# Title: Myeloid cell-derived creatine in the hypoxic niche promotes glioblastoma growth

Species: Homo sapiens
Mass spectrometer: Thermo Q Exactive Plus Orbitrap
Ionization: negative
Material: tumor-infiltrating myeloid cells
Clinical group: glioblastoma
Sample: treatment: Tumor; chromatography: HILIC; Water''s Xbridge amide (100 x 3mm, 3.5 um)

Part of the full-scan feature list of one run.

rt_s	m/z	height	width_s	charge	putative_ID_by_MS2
15	83.0254	8.8e5	57	-
17	60.0171	3.3e6	9	-
17	130.0873	1.5e6	15	-
19	114.0560	1.2e6	27	-	C5H8NO2-
21	120.0383	1.5e6	25	-
23	128.0353	6.2e5	26	-
25	60.0171	3.6e6	21	-
27	112.0516	1.4e6	17	-
29	116.0717	1.1e6	27	-	C5H10NO2-
34	130.0874	1.5e6	33	-
36	88.0406	2.3e6	59	-
38	120.0383	1.4e6	8	-
42	60.0171	3.1e6	7	-
44	116.0717	1.1e6	27	-	C5H10NO2-
48	92.0346	1.1e6	29	-
50	128.0354	6.0e5	33	-
54	60.0171	3.7e6	21	-
56	130.0874	1.5e6	15	-
59	120.0383	1.5e6	58	-
59	112.0516	1.4e6	10	-
65	60.0171	3.6e6	7	-
65	61.0180	2.1e6	13	-
65	128.0353	6.4e5	21	-
69	60.0171	3.4e6	6	-
73	130.0874	1.5e6	12	-	C6H12NO2-
73	112.0516	1.4e6	11	-
73	114.0560	1.2e6	40	-	C5H8NO2-
80	88.0406	2.1e6	10	-
80	116.0717	1.2e6	8	-	C5H10NO2-
82	130.0874	1.6e6	25	-	C6H12NO2-
82	128.0353	6.4e5	10	-
84	60.0171	3.9e6	18	1
84	83.0254	8.0e5	12	-
86	61.0182	2.3e6	8	-
88	88.0406	2.3e6	35	-
90	112.0516	1.5e6	21	-
92	60.0171	3.7e6	14	-
92	116.0717	1.1e6	56	-	C5H10NO2-
92	83.0254	8.3e5	15	-
98	60.0171	3.9e6	8	-
